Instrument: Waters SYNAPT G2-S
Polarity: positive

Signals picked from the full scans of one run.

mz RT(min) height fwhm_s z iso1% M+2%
308.207 9.54 3.0e2 72 - - -
378.821 9.54 2.8e2 53 - - -
180.113 9.54 2.8e2 36 - - -
436.858 9.54 2.6e2 25 - - -
191.029 9.54 2.3e2 20 - - -
144.102 9.54 2.3e2 68 - - -
257.136 9.62 1.4e3 250 - - -
252.876 9.62 1.3e3 100 - - -
200.863 9.62 9.9e2 79 - - -
282.221 9.62 8.5e2 84 - - -
185.889 9.62 7.0e2 76 - - -
375.212 9.62 6.7e2 40 - - -
388.849 9.62 5.5e2 56 - - -
287.146 9.62 4.4e2 40 - - -
310.834 9.62 3.9e2 99 - - -
234.893 9.62 3.6e2 96 - - -
335.256 9.62 3.5e2 33 - - -
165.102 9.62 3.3e2 48 - - -
153.102 9.62 3.2e2 25 - - -
151.097 9.62 3.1e2 63 - - -
329.156 9.62 2.9e2 43 - - -
422.881 9.62 2.8e2 33 - - -
279.157 9.62 2.7e2 23 - - -
770.856 9.62 2.6e2 36 - - -
319.223 9.62 2.4e2 40 - - -
216.836 9.62 2.2e2 40 - - -
303.141 9.62 2.0e2 61 - - -
536.164 9.68 1.5e3 12 - - -
320.863 9.68 1.5e3 56 - - -
236.167 9.68 9.7e2 64 - - -
109.076 9.68 8.1e2 53 - - -
541.118 9.68 7.2e2 12 - - -
111.092 9.68 5.9e2 63 - - -
425.286 9.68 5.5e2 20 - - -
538.163 9.68 4.6e2 20 - - -
284.295 9.68 4.1e2 31 - - -
192.113 9.68 4.0e2 28 - - -
163.123 9.68 3.8e2 72 - - -
481.313 9.68 3.8e2 31 - - -
707.123 9.68 3.6e2 28 - - -
582.860 9.68 2.8e2 90 - - -
156.081 9.68 2.8e2 40 - - -
265.141 9.68 2.6e2 167 - - -
522.594 9.76 1.6e3 12 - - -
243.120 9.76 1.2e3 247 - - -
250.177 9.76 9.3e2 28 - - -
353.266 9.76 7.6e2 12 - - -
285.129 9.76 5.4e2 120 - - -
268.850 9.76 5.4e2 48 - - -
266.170 9.76 5.4e2 25 - - -
136.022 9.76 4.4e2 49 - - -
291.156 9.76 4.2e2 49 - - -
225.110 9.76 3.0e2 60 - - -
349.186 9.76 2.9e2 56 - - -
200.184 9.76 2.2e2 48 - - -
247.092 9.76 2.1e2 31 - - -
203.065 9.76 2.1e2 33 - - -
152.118 9.81 5.6e2 52 - - -
226.159 9.81 5.4e2 76 - - -
270.975 9.81 5.0e2 33 - - -
249.147 9.81 3.7e2 48 - - -
245.137 9.81 3.4e2 68 - - -
310.912 9.81 3.3e2 56 - - -
184.112 9.81 2.3e2 36 - - -
501.375 9.87 9.2e2 15 - - -
457.347 9.87 8.6e2 28 - - -
349.269 9.87 5.4e2 24 - - -
148.112 9.87 4.7e2 61 - - -
258.278 9.87 4.7e2 262 - - -
373.218 9.87 4.3e2 92 - - -
624.843 9.87 4.1e2 33 - - -
361.146 9.87 4.0e2 75 - - -
283.226 9.87 3.1e2 43 - - -
427.208 9.87 2.9e2 44 - - -
151.087 9.87 2.9e2 68 - - -
336.133 9.87 2.5e2 15 - - -
838.826 9.87 2.3e2 28 - - -
796.775 9.87 2.2e2 31 - - -
178.159 9.87 2.2e2 41 - - -
447.904 9.87 2.2e2 31 - - -
258.140 9.87 2.1e2 64 - - -
329.208 9.87 1.9e2 48 - - -
413.322 9.95 1.3e3 28 1 24 -
343.132 9.95 7.2e2 44 - - -
329.229 9.95 4.9e2 52 - - -
262.112 9.95 4.6e2 51 - - -
235.130 9.95 3.5e2 36 - - -
141.067 9.95 3.1e2 16 - - -
514.872 9.95 3.0e2 77 - - -
333.152 9.95 2.5e2 72 - - -
326.378 9.95 2.4e2 48 - - -
229.067 9.95 2.2e2 39 - - -
291.192 9.95 2.0e2 135 - - -
315.177 10.01 1.0e3 208 - - -
245.099 10.01 9.6e2 250 - - -
289.155 10.01 6.2e2 87 - - -
171.063 10.01 3.6e2 95 - - -
180.112 10.01 3.3e2 23 - - -
255.118 10.01 2.9e2 41 - - -
210.085 10.01 2.5e2 33 - - -
190.097 10.01 2.5e2 49 - - -
130.159 10.01 2.3e2 44 - - -
611.184 10.01 2.2e2 31 - - -
309.166 10.01 2.1e2 48 - - -
208.131 10.01 1.5e2 24 - - -
379.112 10.09 8.4e2 21 - - -
466.318 10.09 7.5e2 24 - - -
332.330 10.09 6.8e2 100 - - -
447.100 10.09 6.0e2 21 - - -
201.111 10.09 5.9e2 108 - - -
216.128 10.09 5.5e2 92 - - -
317.136 10.09 4.7e2 71 - - -
176.118 10.09 4.5e2 104 - - -
350.257 10.09 4.4e2 48 - - -
125.092 10.09 4.1e2 31 - - -
592.809 10.09 3.3e2 64 - - -
178.134 10.09 3.2e2 144 - - -
149.107 10.09 3.2e2 230 - - -
243.085 10.09 2.2e2 64 - - -
180.080 10.09 1.7e2 39 - - -
363.249 10.14 8.0e2 16 - - -
192.138 10.14 3.0e2 56 - - -
257.099 10.14 2.8e2 71 - - -
166.134 10.14 2.6e2 36 - - -
401.210 10.14 1.9e2 20 - - -
253.878 10.14 1.4e2 28 - - -
515.392 10.22 1.3e3 12 - - -
385.234 10.22 8.5e2 24 - - -
702.865 10.22 4.7e2 39 - - -
336.837 10.22 4.3e2 103 - - -
228.268 10.22 2.7e2 83 - - -
232.169 10.22 2.4e2 47 - - -
191.104 10.22 2.4e2 36 - - -
244.924 10.22 2.2e2 88 - - -
182.190 10.22 1.9e2 36 - - -
262.134 10.22 1.8e2 23 - - -
495.337 10.28 2.0e3 24 - - -
427.338 10.28 1.3e3 24 - - -
524.828 10.28 3.1e2 20 - - -
692.836 10.28 3.0e2 89 - - -
381.109 10.28 2.5e2 91 - - -
122.926 10.28 2.1e2 41 - - -
608.787 10.28 1.9e2 32 - - -
177.014 10.28 1.7e2 41 - - -
242.925 10.34 1.6e3 182 - - -
498.899 10.34 6.4e2 147 - - -
179.118 10.34 4.9e2 60 - - -
383.315 10.34 3.7e2 44 - - -
650.848 10.34 3.4e2 83 - - -
277.176 10.34 3.2e2 70 - - -
349.180 10.34 3.0e2 44 - - -
195.121 10.34 2.2e2 39 - - -
153.064 10.34 1.3e2 32 - - -
285.133 10.41 4.9e2 36 - - -
770.846 10.41 4.3e2 159 - - -
350.251 10.41 2.9e2 60 - - -
214.114 10.41 2.4e2 55 - - -
524.358 10.47 1.4e3 16 - - -
274.171 10.47 5.5e2 147 - - -
277.103 10.47 4.2e2 47 - - -
139.087 10.47 3.5e2 112 - - -
216.132 10.47 2.6e2 41 - - -
173.108 10.47 2.1e2 62 - - -
231.121 10.55 5.9e2 72 - - -
273.096 10.55 5.7e2 47 - - -
245.137 10.55 3.9e2 31 - - -
760.819 10.55 3.4e2 111 - - -
102.128 10.55 3.1e2 39 - - -
127.087 10.55 2.8e2 67 - - -
443.332 10.55 2.7e2 28 - - -
592.814 10.55 2.6e2 35 - - -
708.806 10.55 2.4e2 144 - - -
263.161 10.55 2.4e2 131 - - -
156.988 10.55 2.0e2 28 - - -
126.066 10.55 1.9e2 28 - - -
161.109 10.55 1.6e2 28 - - -
155.118 10.55 1.6e2 55 - - -
446.886 10.61 7.6e2 128 - - -
566.886 10.61 7.3e2 154 - - -
702.859 10.61 6.1e2 103 - - -
634.873 10.61 5.6e2 151 - - -
270.977 10.61 5.6e2 51 - - -
485.380 10.61 4.5e2 16 - - -
227.954 10.61 3.5e2 123 - - -
184.980 10.61 3.0e2 100 - - -
441.354 10.61 2.9e2 20 - - -
378.822 10.61 2.6e2 28 - - -
120.081 10.61 2.4e2 186 - - -
204.138 10.61 1.8e2 20 - - -
186.886 10.61 1.4e2 24 - - -
429.239 10.68 5.1e2 31 - - -
524.823 10.68 4.7e2 51 - - -
107.061 10.68 4.6e2 71 - - -
191.129 10.68 4.2e2 75 - - -
397.327 10.68 3.7e2 16 - - -
718.836 10.68 3.7e2 87 - - -
194.129 10.68 3.5e2 36 - - -
329.156 10.68 3.4e2 122 - - -
828.808 10.68 3.3e2 52 - - -
289.150 10.68 2.9e2 39 - - -
178.159 10.68 2.5e2 32 - - -
216.124 10.68 2.2e2 24 - - -
244.122 10.68 2.0e2 36 - - -
286.952 10.68 1.7e2 32 - - -
660.793 10.68 1.6e2 39 - - -
553.379 10.74 2.0e3 20 2 44 -
289.125 10.74 3.5e2 139 - - -
147.092 10.74 3.2e2 95 - - -
299.181 10.74 2.7e2 111 - - -
377.212 10.74 1.6e2 31 - - -
272.188 10.74 1.6e2 39 - - -
178.098 10.74 1.5e2 31 - - -
231.251 10.74 1.5e2 32 - - -
215.089 10.80 8.9e2 163 - - -
181.095 10.80 3.8e2 147 - - -
161.018 10.80 3.7e2 83 - - -
133.077 10.80 3.4e2 95 - - -
262.180 10.80 2.5e2 36 - - -
165.139 10.80 2.4e2 191 - - -
159.100 10.80 1.9e2 47 - - -
154.098 10.80 1.8e2 95 - - -
204.112 10.80 1.7e2 36 - - -
106.951 10.88 7.6e2 160 - - -
153.102 10.88 2.7e2 55 - - -
221.076 10.88 2.6e2 114 - - -
237.110 10.88 2.1e2 36 - - -
378.899 10.93 7.9e2 151 - - -
249.146 10.93 3.8e2 158 - - -
268.848 10.93 2.7e2 31 - - -
150.102 11.01 5.3e2 44 - - -
745.591 11.01 5.0e2 36 - - -
174.938 11.01 4.7e2 178 - - -
556.857 11.01 4.2e2 83 - - -
436.858 11.01 3.5e2 75 - - -
514.873 11.01 3.4e2 20 - - -
231.147 11.01 3.3e2 28 - - -
137.072 11.01 3.1e2 51 - - -
431.916 11.01 2.6e2 78 - - -
582.864 11.01 2.6e2 20 - - -
515.889 11.01 2.4e2 52 - - -
192.175 11.01 2.3e2 31 - - -
144.102 11.01 2.0e2 31 - - -
225.109 11.01 1.8e2 68 - - -
435.164 11.01 1.6e2 28 - - -
228.233 11.01 1.4e2 44 - - -
582.401 11.07 1.6e3 16 2 53 -
579.921 11.07 7.4e2 16 - - -
305.156 11.07 4.5e2 59 - - -
175.084 11.07 3.1e2 80 - - -
130.159 11.07 2.3e2 52 - - -
284.331 11.07 2.2e2 47 - - -
175.955 11.07 1.5e2 51 - - -
420.883 11.15 9.4e2 123 - - -
125.091 11.15 7.7e2 194 - - -
307.184 11.15 3.7e2 39 - - -
692.830 11.15 3.1e2 98 - - -
317.133 11.15 3.0e2 20 - - -
293.208 11.15 2.8e2 83 - - -
309.166 11.15 2.7e2 39 - - -
269.206 11.15 2.5e2 31 - - -
379.917 11.15 2.3e2 23 - - -
771.607 11.15 2.2e2 91 - - -
438.853 11.15 2.1e2 64 - - -
149.071 11.15 2.1e2 31 - - -
369.301 11.15 2.0e2 32 - - -
457.269 11.20 1.3e3 20 1 40 -
185.114 11.20 8.1e2 36 - - -
275.163 11.20 2.6e2 20 - - -
367.148 11.26 7.8e2 28 - - -
176.118 11.26 4.6e2 36 - - -
229.104 11.26 4.3e2 47 - - -
245.139 11.26 3.6e2 31 - - -
161.106 11.26 2.6e2 43 - - -
299.109 11.26 2.4e2 75 - - -
264.927 11.26 2.4e2 23 - - -
234.894 11.26 2.3e2 39 - - -
746.596 11.26 2.3e2 24 - - -
123.100 11.26 2.2e2 36 - - -
163.098 11.34 6.7e2 191 - - -
157.084 11.34 5.4e2 39 - - -
167.080 11.34 4.3e2 122 - - -
135.092 11.34 3.2e2 171 - - -
331.223 11.34 3.0e2 55 - - -
155.154 11.34 2.9e2 181 - - -
685.201 11.34 2.9e2 36 - - -
121.076 11.34 2.1e2 114 - - -
829.719 11.34 2.0e2 39 - - -
651.863 11.34 1.6e2 39 - - -
301.140 11.39 1.2e3 36 - - -
239.089 11.39 1.1e3 32 - - -
218.108 11.39 8.9e2 239 - - -
611.421 11.39 7.4e2 16 2 76 -
261.144 11.39 5.2e2 20 - - -
221.161 11.39 5.2e2 24 - - -
164.143 11.39 4.6e2 91 - - -
175.132 11.39 4.2e2 159 - - -
310.911 11.39 4.1e2 31 - - -
165.049 11.39 2.5e2 122 - - -
152.082 11.39 2.5e2 76 - - -
175.097 11.39 2.2e2 39 - - -
263.197 11.39 2.1e2 28 - - -
259.093 11.39 1.9e2 36 - - -
321.202 11.39 1.9e2 60 - - -
210.084 11.39 1.8e2 41 - - -
279.120 11.39 1.7e2 41 - - -
111.067 11.39 1.7e2 32 - - -
682.802 11.39 1.7e2 64 - - -
213.145 11.47 1.3e3 39 - - -
233.078 11.47 8.7e2 32 - - -
294.938 11.47 7.1e2 47 - - -
250.177 11.47 5.0e2 28 - - -
231.124 11.47 4.3e2 41 - - -
166.109 11.47 3.8e2 35 - - -
425.130 11.47 3.6e2 28 - - -
273.131 11.47 3.3e2 191 - - -
262.112 11.47 2.9e2 35 - - -
153.065 11.47 2.7e2 55 - - -
312.256 11.47 2.7e2 36 - - -
307.151 11.47 2.3e2 52 - - -
504.845 11.47 2.0e2 20 - - -
122.925 11.47 1.6e2 44 - - -
122.072 11.47 1.6e2 23 - - -
773.617 11.47 1.5e2 39 - - -
357.146 11.53 1.9e3 28 - - -
335.124 11.53 1.6e3 47 1 26 -
201.073 11.53 1.4e3 242 1 15 -
193.132 11.53 5.2e2 55 - - -
289.155 11.53 4.5e2 23 - - -
251.125 11.53 4.4e2 55 - - -
422.881 11.53 3.4e2 127 - - -
302.077 11.53 3.2e2 67 - - -
277.178 11.53 2.9e2 59 - - -
310.834 11.53 2.9e2 116 - - -
166.133 11.53 2.6e2 78 - - -
582.860 11.53 2.5e2 64 - - -
153.102 11.53 2.4e2 32 - - -
180.102 11.53 2.4e2 147 - - -
370.867 11.53 2.0e2 51 - - -
493.123 11.53 1.9e2 31 - - -
160.088 11.53 1.9e2 28 - - -
191.117 11.53 1.6e2 35 - - -
389.247 11.53 1.4e2 23 - - -
291.229 11.53 1.4e2 52 - - -
488.870 11.61 5.1e2 64 - - -
469.385 11.61 4.7e2 20 - - -
624.846 11.61 4.2e2 108 - - -
343.172 11.61 3.6e2 80 - - -
258.899 11.61 2.7e2 55 - - -
463.878 11.61 2.6e2 43 - - -
284.910 11.61 2.5e2 68 - - -
373.120 11.61 1.9e2 20 - - -
640.439 11.66 6.5e2 15 - - -
329.192 11.66 4.7e2 72 - - -
354.893 11.66 3.8e2 235 - - -
279.157 11.66 3.3e2 75 - - -
124.076 11.66 2.7e2 95 - - -
190.107 11.66 1.8e2 31 - - -
341.266 11.72 6.0e2 72 - - -
144.081 11.72 5.4e2 116 - - -
139.098 11.72 4.5e2 95 - - -
139.123 11.72 3.8e2 80 - - -
206.190 11.72 3.2e2 20 - - -
311.928 11.72 2.7e2 67 - - -
551.630 11.72 2.7e2 35 - - -
284.331 11.72 2.6e2 91 - - -
190.134 11.72 2.4e2 31 - - -
686.197 11.72 2.2e2 47 - - -
161.108 11.72 2.1e2 64 - - -
208.142 11.72 1.6e2 60 - - -
100.076 11.72 1.5e2 95 - - -
246.100 11.72 1.4e2 31 - - -
132.987 11.72 1.3e2 39 - - -
273.094 11.80 4.9e2 72 - - -
199.093 11.80 3.8e2 103 - - -
337.100 11.80 3.5e2 20 - - -
207.098 11.80 3.1e2 47 - - -
277.141 11.80 2.7e2 60 - - -
134.097 11.80 2.6e2 130 - - -
188.118 11.80 2.6e2 87 - - -
150.977 11.80 2.2e2 147 - - -
163.087 11.80 2.0e2 32 - - -
138.103 11.86 9.9e2 242 - - -
355.152 11.86 6.0e2 28 - - -
436.859 11.86 3.2e2 83 - - -
232.169 11.86 3.1e2 91 - - -
262.180 11.86 2.8e2 99 - - -
359.203 11.86 2.7e2 47 - - -
168.113 11.86 2.3e2 91 - - -
546.829 11.86 2.1e2 43 - - -
371.205 11.86 1.6e2 47 - - -
818.780 11.86 1.5e2 28 - - -
167.118 11.93 3.8e2 87 - - -
189.051 11.93 3.7e2 36 - - -
310.913 11.93 2.7e2 32 - - -
175.034 11.93 2.3e2 88 - - -
469.326 11.99 4.0e2 31 - - -
178.135 11.99 3.7e2 51 - - -
103.076 11.99 3.2e2 78 - - -
327.250 11.99 2.5e2 78 - - -
640.817 11.99 2.5e2 147 - - -
